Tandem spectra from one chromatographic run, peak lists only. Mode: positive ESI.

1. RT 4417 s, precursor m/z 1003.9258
{"mz_array": [95.0843,97.0998,109.0997,111.1152,121.0994,123.1152,135.1146,137.1303,149.1301,213.1602,265.2496,293.2224,311.2319,377.3706,378.3755,577.5054,578.5114,591.5243,592.5291,605.5427,606.5461,619.5550,620.5583,675.6052,676.6213,688.6239,689.6369,690.6357,701.6310,702.6374,703.6471,704.6519,715.6517,716.6525,729.6627,730.6693], "intensity_array": [0.78,0.52,0.52,0.28,0.22,0.34,0.15,0.13,0.12,0.10,0.23,0.24,0.67,0.11,0.10,0.10,0.15,0.50,0.60,0.22,0.39,0.20,0.24,0.10,0.22,0.12,0.14,0.35,0.15,0.36,0.39,1.00,0.18,0.46,0.13,0.45]}

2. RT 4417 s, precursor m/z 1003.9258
{"mz_array": [265.1886,311.2970,367.2639,530.3874,553.7876,581.5541,591.6455,609.4961,615.7214,634.6583,636.6032,637.6693,665.6003,669.7463,670.8762,675.7478,676.7466,687.7600,689.7295,690.8055,703.7411,725.7303,735.6763,746.7224,761.8265,966.9347,985.9594,987.0264], "intensity_array": [0.08,0.33,0.08,0.07,0.08,0.08,0.13,0.18,0.09,0.07,0.23,0.09,0.11,0.16,0.31,1.00,0.24,0.10,0.11,0.07,0.14,0.11,0.07,0.09,0.20,0.12,0.53,0.30]}

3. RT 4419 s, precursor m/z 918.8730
{"mz_array": [263.1395,488.5884,492.5269,575.4253,593.9028,603.8055,604.7708,618.7115,619.6254,621.8361,635.8993,636.6296,645.7173,650.7683,651.9607,661.6854,662.6696,664.8353,692.5994,705.7274,706.6929,710.5449,712.5460,806.9497,835.2122,858.5067,860.7631,874.7218,883.5734,884.1995,885.0183,891.9941,901.5415], "intensity_array": [0.15,0.29,0.21,0.15,0.26,0.35,0.16,0.05,0.29,0.15,0.29,0.40,0.52,0.06,0.17,0.12,0.16,0.08,0.16,0.24,0.07,0.15,0.50,0.14,0.07,0.08,0.30,0.12,0.23,0.34,0.17,0.12,1.00]}

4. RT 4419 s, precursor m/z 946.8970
{"mz_array": [293.3328,309.1757,425.2969,477.4149,533.6044,575.7356,578.6138,591.7854,595.6097,610.5674,619.7137,635.7893,644.7786,663.7485,664.6670,689.8274,690.7986,724.5649,866.9730,888.9862,898.4594,909.0641,924.6287,927.0927,928.2860,929.0525,930.1163], "intensity_array": [0.16,0.19,0.20,0.06,0.12,0.22,0.16,0.09,0.06,0.24,0.39,0.35,0.28,1.00,0.39,0.30,0.30,0.19,0.24,0.31,0.10,0.16,0.15,0.20,0.29,0.46,0.31]}

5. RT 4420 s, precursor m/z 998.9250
{"mz_array": [425.4022,527.4690,601.4883,602.5583,603.6210,604.6719,614.6606,629.5492,630.5472,631.7422,633.5464,648.6857,649.7101,657.6801,658.5679,660.6263,671.8208,686.5505,695.6841,701.7659,713.7345,715.7317,716.8735,729.8845,741.7720,745.6915,843.1230,881.6537,937.9409,939.0356,956.8799,957.8755,970.1471,980.1844,981.0477,982.0621], "intensity_array": [0.07,0.09,0.66,0.47,0.23,0.10,0.09,0.52,0.37,0.20,0.15,0.12,0.28,0.14,0.08,0.09,0.11,0.08,0.12,0.08,0.33,0.12,0.47,0.11,0.28,0.08,0.10,0.09,0.09,0.17,0.08,0.10,0.21,0.77,0.86,1.00]}

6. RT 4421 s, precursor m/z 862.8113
{"mz_array": [266.8997,401.3643,449.3606,523.6639,524.4684,549.6801,550.6339,551.4192,577.5521,578.5705,595.4727,662.7377,690.6318,822.2531,824.0909,825.8506,839.8821], "intensity_array": [0.05,0.06,0.13,0.41,0.53,0.50,0.61,0.17,0.60,1.00,0.06,0.05,0.20,0.14,0.19,0.21,0.07]}

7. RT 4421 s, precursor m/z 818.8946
{"mz_array": [314.0922,405.4277,413.7668,589.7233,625.0934,648.3955,697.7878,702.1769,763.6898,784.0806,784.9111,785.9009,789.4436,793.1395,794.7944,801.0009], "intensity_array": [0.35,0.34,0.37,0.51,0.30,0.31,0.27,0.16,0.24,0.54,1.00,0.36,0.59,0.64,0.18,0.44]}

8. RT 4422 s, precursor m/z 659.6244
{"mz_array": [93.0686,95.0843,97.0635,97.0999,107.0841,109.0997,111.0790,111.1153,121.0995,123.1151,125.0945,125.1307,133.0848,135.1149,137.1305,139.1102,149.1302,151.1458,153.1247,163.1457,177.1613,179.1765,191.1773,219.2080,233.2233,247.2388,265.2488,293.2796,303.3017,321.3099], "intensity_array": [0.08,0.55,0.02,1.00,0.08,0.42,0.02,0.54,0.26,0.18,0.02,0.12,0.02,0.27,0.10,0.03,0.12,0.06,0.03,0.06,0.02,0.02,0.02,0.02,0.02,0.05,0.10,0.04,0.02,0.07]}

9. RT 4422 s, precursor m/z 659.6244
{"mz_array": [149.1158,151.0627,163.1335,165.1443,177.1111,179.1918,191.1473,193.0645,205.1398,219.1970,233.0686,247.1970,263.2261,265.3240,275.2598,277.2091,279.2613,289.2835,293.3163,303.3238,307.3720,309.3007,317.3651,321.3304,331.2840,335.2263,349.2448,359.3808,363.3110,373.3727,377.3560,387.4297,391.3810,405.4899,585.5978,641.6422], "intensity_array": [0.07,0.04,0.06,0.04,0.05,0.06,0.07,0.07,0.05,0.12,0.06,0.13,0.04,0.15,0.08,0.06,0.08,0.07,0.17,0.05,0.07,0.07,0.06,0.27,0.06,0.06,0.04,0.55,0.14,0.26,1.00,0.06,0.56,0.10,0.04,0.09]}

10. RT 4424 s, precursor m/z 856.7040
{"mz_array": [184.0308,307.1437,445.4774,527.6110,544.3573,545.9267,558.5134,574.7513,600.3738,717.0358,779.5142,799.0631,822.9955,826.9846,829.1675,837.2716,838.8164,840.5793,853.0575], "intensity_array": [1.00,0.07,0.05,0.16,0.10,0.05,0.07,0.17,0.08,0.14,0.07,0.10,0.09,0.20,0.18,0.16,0.09,0.06,0.08]}

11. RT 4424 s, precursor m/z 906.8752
{"mz_array": [298.2377,408.4718,413.4604,450.3396,461.4492,499.3732,563.5375,603.7080,604.6794,607.4546,610.5593,620.5392,625.6868,627.8972,631.4757,639.4775,651.7100,655.4841,703.5551,721.5775,738.7266,741.8108,753.4777,769.5820,796.1497,811.2300,837.8351,846.4518,848.0146,849.7275,851.4950,870.8669,882.0737,884.2363,889.1677,890.3608], "intensity_array": [0.07,0.16,0.18,0.17,0.10,0.12,0.08,0.28,0.28,0.18,0.18,0.08,1.00,0.42,0.26,0.11,0.22,0.08,0.18,0.20,0.06,0.18,0.12,0.07,0.11,0.49,0.19,0.07,0.16,0.13,0.16,0.15,0.14,0.08,0.40,0.42]}

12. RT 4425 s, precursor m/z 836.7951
{"mz_array": [493.4290,573.6487,765.6086,781.9558,796.2874,806.0389,818.8783], "intensity_array": [0.24,0.33,0.56,0.82,0.70,1.00,0.36]}

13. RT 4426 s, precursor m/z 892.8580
{"mz_array": [213.2381,245.1107,295.2858,329.1784,360.2710,421.4379,483.2753,554.5306,580.7059,581.7645,585.0482,593.7865,653.7294,660.3992,675.0383,707.6444,718.7079,722.9674,731.4159,741.9508,754.7991,812.8856,821.7568,823.0791,833.5901,834.8912,835.7148,856.7618,857.9241,863.8372,869.5582,871.9929,872.7192,874.4113,875.0699,887.3013], "intensity_array": [0.20,0.10,0.10,0.44,0.31,0.42,0.14,0.32,0.51,0.30,0.32,0.25,0.47,0.15,0.11,0.33,0.10,0.14,0.24,0.20,0.25,0.16,0.18,0.20,1.00,0.24,0.25,0.26,0.51,0.43,0.41,0.32,0.34,0.10,0.32,0.27]}

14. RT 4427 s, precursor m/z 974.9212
{"mz_array": [563.6905,564.6786,589.5801,590.6730,591.6836,592.6616,604.6299,605.7035,618.6957,646.6364,647.7494,673.7610,674.7620,675.7087,688.7295,689.6797,700.8290,701.7760,703.7460,956.9270,957.9756], "intensity_array": [0.03,0.03,0.03,0.04,0.05,0.02,0.04,0.04,0.04,0.05,0.06,0.12,0.45,0.64,0.02,0.06,0.06,0.12,0.03,0.05,1.00]}

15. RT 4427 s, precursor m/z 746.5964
{"mz_array": [184.0697,184.9768,349.6903,379.4512,462.2321,531.1063,547.4316,548.4745,553.9661,565.4969,567.5876,577.4805,617.4921,649.2767,686.4801,687.5930,703.3429,705.4418,715.6235,717.9135,727.8157,728.9385,729.7325,730.4801], "intensity_array": [1.00,0.18,0.02,0.02,0.04,0.02,0.05,0.07,0.03,0.03,0.03,0.02,0.02,0.04,0.02,0.09,0.05,0.03,0.04,0.02,0.04,0.13,0.11,0.06]}

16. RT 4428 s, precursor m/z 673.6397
{"mz_array": [93.0685,95.0842,97.0999,107.0840,109.0997,111.1152,121.0993,123.1150,125.1306,135.1148,137.1306,149.1302,151.1459,163.1456,165.1610,247.2384,265.2488,323.2886,373.3766,391.3876,673.6408], "intensity_array": [0.03,0.25,1.00,0.04,0.20,0.57,0.10,0.09,0.12,0.09,0.04,0.06,0.04,0.03,0.02,0.03,0.06,0.03,0.02,0.03,0.15]}

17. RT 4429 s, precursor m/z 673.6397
{"mz_array": [149.1497,165.1602,177.1637,179.1458,191.2263,193.2322,205.1939,207.1850,219.2209,249.2361,261.2830,263.2827,265.2635,275.2631,279.2070,289.3381,291.2621,307.2917,321.3266,323.3289,335.4031,345.3351,363.4212,373.3589,374.0616,391.3992,392.0861,407.2651,655.6636,656.5917], "intensity_array": [0.03,0.03,0.06,0.07,0.04,0.05,0.03,0.03,0.05,0.02,0.04,0.03,0.05,0.04,0.04,0.08,0.03,0.11,0.03,0.04,0.04,0.03,0.06,0.50,0.04,1.00,0.03,0.02,0.09,0.02]}

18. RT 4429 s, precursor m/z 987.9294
{"mz_array": [388.3568,426.0497,435.1309,576.6871,577.6238,578.7518,579.7346,601.6559,602.4193,603.6432,604.7317,605.5291,631.7937,657.6851,658.9000,659.9368,674.9294,686.9001,687.8273,688.7750,690.6875,714.8146,716.7566,816.5408,864.6707,866.9781,875.9636,937.8634,943.1180,949.5334,952.8354,953.4432,959.0363,969.2593,970.1051,970.9417], "intensity_array": [0.05,0.12,0.04,0.13,0.19,0.06,0.05,0.04,0.10,0.12,0.48,0.12,0.07,0.04,0.06,0.14,0.04,0.18,0.54,1.00,0.13,0.06,0.09,0.10,0.06,0.05,0.05,0.05,0.08,0.05,0.06,0.07,0.05,0.16,0.14,0.49]}

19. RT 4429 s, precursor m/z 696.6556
{"mz_array": [101.9332,104.1214,106.0890,133.0827,152.8867,248.9099,248.9622,267.9361,281.7726,311.2885,320.1888,438.3598,513.2985,673.6113], "intensity_array": [0.28,0.27,0.28,0.42,0.30,0.29,0.28,0.27,0.27,1.00,0.25,0.27,0.25,0.45]}

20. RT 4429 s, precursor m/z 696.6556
{"mz_array": [311.3248,319.2814,328.2975,383.8408,485.3585,509.4779,553.5206,610.4655,611.5806,623.3494,636.5797,637.4294,638.5242,639.5162,654.7415,661.2987,668.9155,678.6479,679.6052,687.7862], "intensity_array": [0.40,0.16,0.16,0.14,0.15,0.15,0.11,0.17,0.12,0.16,0.17,0.14,0.12,0.10,0.11,0.17,0.14,0.67,1.00,0.11]}

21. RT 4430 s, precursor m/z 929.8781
{"mz_array": [93.0687,95.0843,97.1000,107.0841,109.0998,111.0791,111.1153,115.0741,121.0995,123.1152,125.0945,125.1308,135.1149,137.1304,139.1096,149.1304,151.1463,153.1252,163.1457,165.1618,167.1409,177.1613,181.1563,191.1773,195.1712,205.1920,209.1862,239.2327,247.2385,257.2439,265.2489,313.2682,577.5104,647.6289,673.6381,929.8820], "intensity_array": [0.06,0.45,1.00,0.11,0.35,0.06,0.54,0.05,0.21,0.18,0.08,0.16,0.27,0.11,0.14,0.19,0.06,0.12,0.13,0.05,0.08,0.13,0.08,0.08,0.06,0.05,0.05,0.07,0.17,0.75,0.18,0.05,0.13,0.05,0.08,0.06]}

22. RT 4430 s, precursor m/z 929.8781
{"mz_array": [321.3324,373.4479,405.3654,563.6263,577.5891,591.5462,617.7936,619.6235,645.8090,647.7339,655.7430,661.5844,673.6844,674.4932,675.6798,687.7065,911.9583], "intensity_array": [0.03,0.02,0.04,0.17,0.16,0.07,0.03,0.08,0.04,0.80,0.06,0.02,1.00,0.04,0.02,0.05,0.06]}

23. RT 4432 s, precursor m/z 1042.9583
{"mz_array": [95.0842,97.0999,107.0841,109.0996,111.1152,121.0995,123.1151,125.1311,135.1147,137.1304,149.1302,151.1457,163.1458,165.1606,247.2382,256.8931,265.2484,293.2800,321.3107,339.2845,349.3415,359.3603,377.3722,451.4072,460.4307,603.5297,631.5566,633.5741,659.5871,661.6028,687.6172,715.6491,741.6561,743.6796,769.6899,817.9493], "intensity_array": [0.39,0.26,0.05,0.27,0.13,0.17,0.18,0.04,0.19,0.08,0.09,0.04,0.04,0.04,0.08,0.02,0.23,0.11,0.09,0.04,0.11,0.03,0.20,0.03,0.02,0.13,0.74,0.07,0.41,0.06,0.34,0.75,0.05,1.00,0.07,0.03]}

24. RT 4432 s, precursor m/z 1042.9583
{"mz_array": [427.0142,452.0402,464.6893,595.2734,603.5161,605.6144,631.6206,632.4642,634.0010,659.6891,661.8030,687.7307,688.8461,689.8617,692.9268,714.8073,715.7993,741.7667,743.8092,758.0419,761.8601,769.7977,771.0758,771.9595,933.2483,954.7838,984.5466,997.0406,998.2090,1002.0654,1007.4657,1008.1129,1009.4403,1025.1952,1026.0970,1026.7455], "intensity_array": [0.03,0.03,0.04,0.06,0.13,0.03,0.62,0.07,0.02,0.27,0.19,0.54,0.09,0.06,0.07,0.12,0.90,0.08,1.00,0.04,0.03,0.05,0.02,0.04,0.05,0.03,0.09,0.03,0.03,0.04,0.11,0.09,0.07,0.18,0.87,0.03]}

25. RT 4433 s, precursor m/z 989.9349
{"mz_array": [502.3970,516.4891,575.8292,576.6297,577.7569,578.5887,603.5016,604.8395,606.7974,621.5648,627.4196,632.1141,664.7942,675.9338,684.6107,688.6941,689.8242,690.8186,691.8007,692.7538,705.0446,707.5768,716.8324,717.8546,718.9808,734.7753,835.0239,876.8519,929.9341,947.0531,948.6903,958.0509,971.3303,973.0696,974.4054,980.8323], "intensity_array": [0.18,0.09,0.33,0.18,0.30,0.58,0.09,0.77,0.46,0.35,0.13,0.13,0.30,0.13,0.16,0.47,0.80,0.86,0.53,0.78,0.24,0.18,0.47,0.94,0.22,0.14,0.27,0.09,0.26,0.10,0.13,0.11,0.53,1.00,0.11,0.18]}

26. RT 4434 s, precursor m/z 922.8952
{"mz_array": [265.9971,371.0103,417.0851,450.4360,515.3481,523.9489,542.4034,577.4581,595.8752,614.6079,621.4429,645.5243,647.9573,648.8335,649.7285,651.6107,654.4901,664.2041,680.8215,701.7354,721.6991,756.0717,810.8973,811.9473,826.8401,837.5092,868.2161,881.0830,882.5354,887.2206,894.1437,895.6323,905.0730,905.9987,907.1543,921.1090], "intensity_array": [0.27,0.17,0.10,0.21,0.39,0.40,0.10,0.12,0.11,0.24,0.22,0.17,0.32,0.14,0.42,0.18,0.36,0.27,0.20,0.13,0.29,0.16,0.25,0.12,0.12,0.18,0.35,0.11,0.32,0.20,0.10,0.18,0.40,1.00,0.60,0.47]}

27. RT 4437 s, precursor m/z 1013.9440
{"mz_array": [388.4695,390.0526,519.8712,563.6964,599.5074,604.7711,610.3536,627.6878,631.0934,632.0288,689.8200,692.7504,713.8051,714.6284,715.6866,785.5399,829.2067,842.6270,901.2319,902.0939,911.8164,914.9640,915.9614,932.2990,946.9969,952.7217,956.8855,958.1218,977.7728,984.1276,986.4957,995.1729,996.0808,997.0560,1003.9086,1004.8774], "intensity_array": [0.10,0.25,0.12,0.09,0.11,0.11,0.08,0.10,0.19,0.13,0.12,0.12,0.29,0.12,0.09,0.08,0.09,0.10,0.17,0.18,0.08,0.13,0.10,0.12,0.10,0.24,0.11,0.09,0.11,0.17,0.14,0.71,1.00,0.71,0.13,0.19]}

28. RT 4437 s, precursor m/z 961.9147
{"mz_array": [261.1616,329.1170,425.0451,632.6807,633.8171,654.5413,662.7185,679.7703,687.9138,860.5529,870.9424,888.1495,901.0072,902.2400,906.0583,921.9795,927.1887,934.2894,944.4883,946.9720,953.4601], "intensity_array": [0.24,0.22,0.52,0.40,0.13,0.32,0.31,0.72,0.22,0.62,1.00,0.51,0.18,0.51,0.80,0.51,0.43,0.25,0.43,0.27,0.37]}

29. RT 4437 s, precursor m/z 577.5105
{"mz_array": [91.0530,93.0687,95.0843,97.0637,97.0999,99.0793,107.0841,109.0997,111.0791,111.1154,121.0995,123.1152,125.1310,135.1149,137.1306,139.1103,149.1302,151.1459,153.1252,163.1462,165.1617,239.2336,247.2381,265.2486,577.5062], "intensity_array": [0.03,0.15,1.00,0.03,0.40,0.03,0.15,0.61,0.04,0.13,0.36,0.26,0.02,0.31,0.09,0.03,0.16,0.05,0.04,0.04,0.04,0.04,0.05,0.07,0.08]}

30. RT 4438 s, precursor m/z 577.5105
{"mz_array": [123.1181,135.1520,137.1091,139.1797,149.1622,157.1806,163.0661,165.1463,177.2202,221.1582,239.1753,240.2685,247.3063,248.2018,258.2321,263.1670,265.2214,293.2794,313.2967,349.4310,503.6028,519.5439,541.4778,558.6378,559.5694], "intensity_array": [0.06,0.06,0.04,0.02,0.04,0.03,0.05,0.05,0.04,0.03,0.50,0.05,0.29,0.03,0.02,0.03,1.00,0.02,0.25,0.04,0.19,0.02,0.03,0.04,0.03]}

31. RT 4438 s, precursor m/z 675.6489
{"mz_array": [93.0688,95.0843,96.0877,97.0999,98.1032,107.0841,109.0997,110.1036,111.1152,112.1186,121.0993,122.1023,123.1152,124.1184,125.1307,126.1339,135.1148,136.1178,137.1305,149.1305,151.1467,163.1442,247.2381,248.2417,265.2473,266.2529,675.6548], "intensity_array": [0.03,0.31,0.06,1.00,0.21,0.05,0.20,0.04,0.51,0.16,0.08,0.02,0.10,0.02,0.12,0.04,0.10,0.03,0.05,0.04,0.03,0.02,0.03,0.02,0.05,0.03,0.32]}

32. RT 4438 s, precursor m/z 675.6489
{"mz_array": [127.1239,149.1157,155.1074,169.1488,178.1544,183.1481,192.1841,205.2160,206.8985,210.2388,211.2630,223.1556,233.1807,235.2337,247.2379,253.1359,265.2537,267.3016,275.3427,276.2706,281.2793,289.2942,291.3298,294.1653,304.3769,323.3774,324.3106,331.3317,337.2658,365.2999,374.4294,388.3896,391.4508,393.4075,419.4438,657.6703], "intensity_array": [0.08,0.07,0.06,0.12,0.06,0.08,0.07,0.11,0.09,0.07,0.07,0.08,0.07,0.12,0.10,0.13,0.08,0.08,0.06,0.07,0.15,0.16,0.16,0.06,0.07,0.20,0.09,0.08,0.11,0.06,0.50,0.06,0.74,1.00,0.09,0.19]}

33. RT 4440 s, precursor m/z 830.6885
{"mz_array": [184.0366,186.0754,441.3772,446.1042,579.4231,608.6807,643.4902,770.8071,801.0745,822.3011], "intensity_array": [1.00,0.03,0.02,0.04,0.06,0.05,0.03,0.11,0.04,0.03]}

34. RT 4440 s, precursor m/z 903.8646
{"mz_array": [95.0844,97.1000,109.0996,111.1154,121.0995,123.1152,135.1143,137.1305,149.1299,184.0705,247.2384,257.2437,265.2485,266.2530,285.2758,339.2806,341.3375,387.1498,419.1401,485.4973,509.3801,602.5179,603.5257,604.5294,606.5403,629.5502,630.5481,663.4751,729.6781,782.2643,786.5912,789.3743], "intensity_array": [0.22,0.25,0.18,0.17,0.11,0.09,0.10,0.04,0.06,0.19,0.07,0.44,0.19,0.11,0.06,0.05,0.05,0.04,0.04,0.04,0.04,0.12,0.51,1.00,0.09,0.04,0.09,0.05,0.04,0.04,0.05,0.04]}

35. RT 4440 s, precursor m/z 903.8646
{"mz_array": [428.8044,453.3171,523.5370,535.7000,551.6498,563.7158,564.6095,565.4973,578.6124,591.6116,593.7864,604.6193,617.1669,620.0294,620.8484,621.6761,630.9438,647.6655,648.5400,686.5342,817.4640,845.8049,861.9741,863.0143,879.2695,889.2526,893.2438,896.6847,901.2518,903.8641], "intensity_array": [0.02,0.03,0.14,0.05,0.15,0.11,0.04,0.05,0.05,0.22,0.11,0.11,0.03,0.07,0.15,0.36,0.03,0.78,0.06,0.03,0.13,0.19,0.06,0.13,0.11,0.07,0.13,0.09,0.15,1.00]}

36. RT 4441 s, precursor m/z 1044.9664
{"mz_array": [603.6830,604.6597,605.5934,630.6580,631.7814,632.6592,633.6814,658.6316,659.8177,660.7310,661.7471,662.9615,687.6738,688.6740,689.7406,690.8090,691.7339,715.7174,716.7200,717.8135,718.6422,719.8831,737.6461,742.7581,743.7902,744.7122,745.7688,746.8573,747.9188,770.8212,771.7903,789.0901,828.9709,1010.1929,1026.9496,1028.0248], "intensity_array": [0.12,0.37,0.18,0.18,0.22,0.50,0.43,0.10,0.11,0.19,0.20,0.08,0.04,0.11,0.36,0.07,0.14,0.14,0.57,0.62,0.10,0.11,0.03,0.14,0.43,0.61,1.00,0.07,0.04,0.06,0.11,0.05,0.04,0.09,0.07,0.87]}

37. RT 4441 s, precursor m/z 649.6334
{"mz_array": [93.0686,95.0843,96.0875,96.9512,97.1000,98.1031,99.1153,109.0998,110.1039,111.1152,112.1182,121.0990,123.1151,125.1305,135.1151,139.1471,152.1810,410.9906,436.2729,593.5678,649.6367], "intensity_array": [0.07,0.44,0.11,0.05,1.00,0.27,0.10,0.36,0.07,0.50,0.13,0.10,0.15,0.10,0.06,0.04,0.05,0.05,0.05,0.06,0.62]}

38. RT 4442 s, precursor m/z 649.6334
{"mz_array": [127.0687,141.1711,155.2010,169.1302,183.1703,191.1738,193.2349,208.2653,211.2007,225.0511,239.2133,249.1730,257.3071,262.7664,281.2313,291.2898,294.2626,297.2669,309.1994,320.3486,332.8657,364.3686,366.3260,368.2926,369.3729,374.4628,375.4531,393.3706,398.3434,409.4482,594.2054,611.1628,613.5363,621.7664,632.0067], "intensity_array": [0.10,0.10,0.24,0.10,0.18,0.07,0.07,0.12,0.26,0.36,0.18,0.12,0.06,0.14,0.96,0.16,0.10,0.46,0.13,0.08,0.12,0.12,0.16,0.07,0.12,0.29,0.74,1.00,0.08,0.37,0.09,0.16,0.11,0.07,0.12]}

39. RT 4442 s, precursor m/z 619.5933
{"mz_array": [95.0842,97.0637,97.0998,109.0995,111.1153,118.1490,121.0992,123.1150,125.1302,135.1148,137.1308,149.1296,163.1449,222.0702,265.2466,293.2789,421.8477,619.5967], "intensity_array": [0.49,0.07,1.00,0.42,0.43,0.07,0.22,0.18,0.10,0.15,0.10,0.13,0.09,0.08,0.10,0.08,0.07,0.31]}

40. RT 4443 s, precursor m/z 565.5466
{"mz_array": [125.0856,141.1099,169.1462,180.1812,197.9032,200.2459,220.2775,254.2590,267.3324,281.3527,282.2686,290.3468,309.3679,322.1991,327.4031,355.1273,361.1643,381.3759,385.3981,427.3552,432.1921,435.1326,463.5333,477.0468,506.5024,507.2718,508.2695,520.9579,523.5564,533.5972,538.3821,543.1083,546.8367,547.5638,548.4421,549.2348], "intensity_array": [0.10,0.24,0.15,0.07,0.21,0.12,0.09,0.10,0.20,0.59,0.09,0.18,1.00,0.13,0.27,0.11,0.08,0.10,0.14,0.13,0.08,0.09,0.11,0.27,0.12,0.23,0.15,0.21,0.24,0.16,0.08,0.18,0.29,0.93,0.85,0.10]}

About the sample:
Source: Homo sapiens
Instrument: LTQ Orbitrap Velos
Study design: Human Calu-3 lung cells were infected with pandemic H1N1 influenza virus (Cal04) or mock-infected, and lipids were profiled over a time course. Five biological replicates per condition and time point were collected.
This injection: material: cultured lung cells, lipid extract; treatment: pandemic H1N1 influenza virus (Cal04); extract: MPLEx chloroform/methanol, organic phase (lipids); method: lipidomics LC-MS/MS, positive mode, C18 column, LTQ Orbitrap Velos; time: 36 h; strain: Calu-3
Dataset: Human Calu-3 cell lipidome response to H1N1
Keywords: omics, lipidomics, H7N9
